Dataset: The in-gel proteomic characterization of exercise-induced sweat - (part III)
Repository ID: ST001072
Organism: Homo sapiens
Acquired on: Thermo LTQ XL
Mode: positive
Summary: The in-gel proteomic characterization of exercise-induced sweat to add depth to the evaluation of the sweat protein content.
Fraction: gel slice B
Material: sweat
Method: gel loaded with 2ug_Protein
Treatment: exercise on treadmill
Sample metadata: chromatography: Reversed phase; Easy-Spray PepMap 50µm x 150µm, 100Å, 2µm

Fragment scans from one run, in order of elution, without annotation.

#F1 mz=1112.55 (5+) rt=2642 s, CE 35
{836.90, 38},
{951.89, 46},
{959.19, 45},
{1053.55, 51},
{1096.84, 44},
{1099.80, 34},
{1100.59, 45},
{1196.98, 35},
{1201.87, 30},
{1220.50, 31},
{1225.19, 100},
{1253.94, 35},
{1282.01, 35},
{1343.64, 40}

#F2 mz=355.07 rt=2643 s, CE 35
{266.97, 100},
{284.42, 3},
{285.08, 11},
{298.09, 2},
{337.06, 5},
{339.19, 4}

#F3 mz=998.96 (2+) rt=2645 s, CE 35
{710.38, 30},
{871.48, 100},
{889.87, 61},
{966.67, 78},
{967.52, 46},
{981.03, 46},
{981.95, 40},
{1031.46, 38},
{1032.57, 31},
{1126.31, 33},
{1142.50, 38},
{1270.74, 49},
{1400.61, 46},
{1401.83, 30}

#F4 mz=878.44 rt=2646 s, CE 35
{551.34, 13},
{664.44, 12},
{692.36, 15},
{761.40, 13},
{763.55, 12},
{765.45, 60},
{779.41, 15},
{833.41, 20},
{843.55, 20},
{849.85, 14},
{850.60, 60},
{859.96, 45},
{860.76, 100},
{861.53, 89}

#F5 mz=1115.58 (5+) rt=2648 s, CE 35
{943.06, 16},
{964.39, 28},
{1099.14, 56},
{1100.07, 60},
{1103.45, 100},
{1175.55, 18},
{1184.20, 16},
{1200.54, 23},
{1213.23, 18},
{1229.10, 44},
{1257.05, 22},
{1285.57, 17},
{1344.03, 29},
{1446.12, 20}

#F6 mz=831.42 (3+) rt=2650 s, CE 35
{496.32, 8},
{516.46, 10},
{567.34, 11},
{644.50, 15},
{714.41, 8},
{782.41, 8},
{890.17, 33},
{963.74, 82},
{999.30, 100},
{1055.87, 72},
{1112.01, 23},
{1112.68, 24},
{1161.97, 12},
{1205.70, 11}

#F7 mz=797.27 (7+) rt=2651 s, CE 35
{753.06, 44},
{756.04, 54},
{758.49, 76},
{774.82, 47},
{778.13, 32},
{779.13, 100},
{788.04, 37},
{881.44, 39},
{884.86, 56},
{903.64, 32},
{906.99, 50},
{910.60, 61},
{929.63, 35},
{960.87, 36}

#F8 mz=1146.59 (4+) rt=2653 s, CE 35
{959.23, 6},
{964.31, 9},
{1045.62, 6},
{1119.81, 6},
{1122.35, 13},
{1126.71, 63},
{1128.44, 6},
{1129.59, 7},
{1130.58, 20},
{1131.22, 100},
{1343.25, 6},
{1413.56, 12},
{1445.74, 18},
{1446.68, 7}

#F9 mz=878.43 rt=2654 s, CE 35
{551.28, 12},
{664.47, 11},
{761.42, 10},
{763.60, 10},
{765.41, 60},
{779.42, 15},
{832.58, 11},
{833.50, 18},
{843.38, 21},
{849.96, 16},
{850.58, 50},
{859.97, 31},
{860.73, 100},
{861.54, 79}

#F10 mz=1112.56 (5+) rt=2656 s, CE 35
{871.54, 26},
{958.78, 34},
{1053.24, 46},
{1094.51, 27},
{1096.55, 36},
{1099.59, 27},
{1100.42, 60},
{1171.98, 26},
{1196.22, 33},
{1201.62, 33},
{1225.22, 100},
{1281.62, 29},
{1282.47, 39},
{1343.53, 27}

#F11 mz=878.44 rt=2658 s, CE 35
{551.48, 11},
{664.53, 13},
{761.37, 11},
{763.53, 11},
{764.87, 19},
{765.48, 41},
{779.59, 13},
{833.40, 14},
{834.48, 10},
{843.59, 13},
{850.44, 67},
{859.85, 19},
{860.61, 88},
{861.49, 100}

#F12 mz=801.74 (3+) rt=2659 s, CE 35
{469.17, 19},
{547.81, 17},
{723.85, 18},
{779.65, 14},
{783.46, 14},
{784.41, 12},
{787.41, 9},
{790.20, 10},
{903.88, 13},
{939.68, 17},
{968.11, 35},
{1041.77, 21},
{1106.10, 11},
{1115.39, 100}

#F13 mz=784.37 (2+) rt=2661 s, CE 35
{554.37, 12},
{572.35, 100},
{682.45, 8},
{691.37, 12},
{717.43, 21},
{720.30, 9},
{765.52, 16},
{766.43, 28},
{767.47, 14},
{830.43, 13},
{977.59, 14},
{1121.69, 35},
{1234.67, 10},
{1306.47, 10}

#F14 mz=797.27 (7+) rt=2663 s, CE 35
{755.98, 54},
{758.53, 100},
{767.50, 47},
{775.66, 61},
{778.66, 59},
{779.37, 72},
{780.26, 76},
{784.80, 69},
{845.15, 54},
{854.28, 95},
{912.24, 47},
{947.53, 45},
{951.50, 51},
{960.93, 56}

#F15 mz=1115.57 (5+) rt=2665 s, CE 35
{964.10, 15},
{1056.41, 20},
{1099.35, 35},
{1100.15, 45},
{1103.44, 100},
{1175.45, 16},
{1200.39, 20},
{1212.87, 15},
{1224.58, 15},
{1229.15, 40},
{1257.36, 18},
{1285.96, 17},
{1344.10, 27},
{1446.10, 17}

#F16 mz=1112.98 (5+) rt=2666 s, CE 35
{836.86, 54},
{910.35, 57},
{959.40, 97},
{1053.55, 78},
{1094.78, 53},
{1096.42, 54},
{1100.16, 90},
{1171.69, 76},
{1196.43, 75},
{1220.51, 67},
{1224.57, 71},
{1225.47, 100},
{1253.44, 74},
{1344.13, 62}

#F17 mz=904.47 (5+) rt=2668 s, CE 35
{854.11, 40},
{858.70, 61},
{875.56, 36},
{882.51, 68},
{892.52, 19},
{973.19, 19},
{975.59, 49},
{1062.19, 24},
{1090.64, 100},
{1094.36, 29},
{1110.88, 32},
{1138.65, 52},
{1144.59, 61},
{1182.35, 31}

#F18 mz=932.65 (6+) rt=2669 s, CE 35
{758.51, 58},
{858.48, 43},
{882.12, 37},
{902.94, 45},
{906.69, 52},
{910.03, 56},
{914.71, 84},
{915.58, 57},
{963.74, 81},
{967.89, 41},
{1137.45, 58},
{1144.34, 43},
{1204.64, 64},
{1209.18, 100}

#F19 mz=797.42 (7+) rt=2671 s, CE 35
{758.65, 76},
{766.67, 33},
{774.71, 42},
{779.04, 100},
{779.91, 47},
{784.85, 31},
{829.01, 30},
{858.16, 28},
{878.72, 29},
{881.53, 39},
{896.74, 45},
{906.91, 51},
{910.89, 31},
{968.53, 33}

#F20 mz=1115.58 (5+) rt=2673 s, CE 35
{964.40, 25},
{1056.41, 20},
{1098.99, 28},
{1099.60, 44},
{1100.33, 41},
{1103.41, 100},
{1175.45, 21},
{1200.06, 17},
{1200.78, 16},
{1213.21, 20},
{1229.11, 40},
{1257.58, 20},
{1344.09, 18},
{1445.62, 17}

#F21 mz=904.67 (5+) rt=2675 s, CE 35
{854.25, 35},
{858.62, 60},
{877.99, 38},
{882.63, 44},
{886.83, 52},
{975.48, 67},
{1034.03, 33},
{1062.04, 36},
{1090.46, 100},
{1094.21, 40},
{1110.58, 43},
{1138.40, 73},
{1144.54, 57},
{1182.51, 38}

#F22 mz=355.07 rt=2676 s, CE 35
{267.00, 100},
{285.03, 13},
{337.08, 6},
{339.09, 4}

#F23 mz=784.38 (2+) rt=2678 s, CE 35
{555.39, 5},
{572.31, 100},
{627.55, 5},
{655.32, 5},
{669.99, 8},
{705.01, 6},
{722.65, 6},
{727.22, 5},
{761.64, 7},
{764.71, 7},
{765.60, 15},
{766.47, 15},
{767.48, 10},
{896.72, 5}

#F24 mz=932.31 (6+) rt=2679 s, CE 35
{758.55, 48},
{888.53, 28},
{896.54, 31},
{902.60, 48},
{909.41, 26},
{914.62, 100},
{915.67, 96},
{916.87, 29},
{963.86, 25},
{975.35, 25},
{1008.86, 26},
{1186.94, 25},
{1204.53, 25},
{1208.38, 41}

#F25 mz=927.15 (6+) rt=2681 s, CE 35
{758.54, 55},
{780.16, 48},
{858.67, 65},
{900.28, 67},
{903.73, 73},
{904.40, 56},
{957.42, 43},
{968.16, 59},
{972.63, 41},
{1129.41, 61},
{1138.39, 79},
{1144.29, 64},
{1157.77, 68},
{1201.18, 100}

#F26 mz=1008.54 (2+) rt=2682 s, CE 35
{758.46, 43},
{836.54, 84},
{837.21, 59},
{845.58, 34},
{932.62, 82},
{933.73, 30},
{951.11, 100},
{951.75, 75},
{971.59, 58},
{991.44, 35},
{1045.60, 96},
{1084.65, 40},
{1201.77, 74},
{1202.76, 38}

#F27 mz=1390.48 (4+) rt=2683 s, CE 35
{1201.70, 38},
{1315.90, 47},
{1334.64, 28},
{1343.55, 61},
{1437.75, 94},
{1480.59, 100},
{1505.75, 49},
{1543.30, 29},
{1555.59, 31},
{1561.48, 74},
{1594.17, 71},
{1595.00, 36},
{1627.03, 34},
{1632.63, 66}

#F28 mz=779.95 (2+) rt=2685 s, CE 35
{514.38, 39},
{601.40, 32},
{627.53, 23},
{658.14, 45},
{666.46, 26},
{751.40, 22},
{758.43, 36},
{761.42, 53},
{762.46, 100},
{763.40, 25},
{845.48, 26},
{932.53, 75},
{933.54, 28},
{1045.67, 60}

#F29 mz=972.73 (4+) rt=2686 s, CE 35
{859.59, 78},
{939.53, 43},
{940.56, 30},
{944.42, 34},
{954.45, 33},
{955.52, 100},
{1072.46, 38},
{1080.45, 32},
{1110.78, 63},
{1134.21, 29},
{1144.27, 42},
{1176.15, 34},
{1181.69, 31},
{1220.30, 29}

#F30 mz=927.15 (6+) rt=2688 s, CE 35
{758.48, 41},
{780.22, 44},
{858.53, 40},
{882.47, 38},
{900.30, 57},
{903.99, 84},
{957.59, 37},
{968.34, 45},
{1110.64, 42},
{1138.30, 57},
{1144.26, 44},
{1157.65, 55},
{1179.30, 41},
{1201.16, 100}
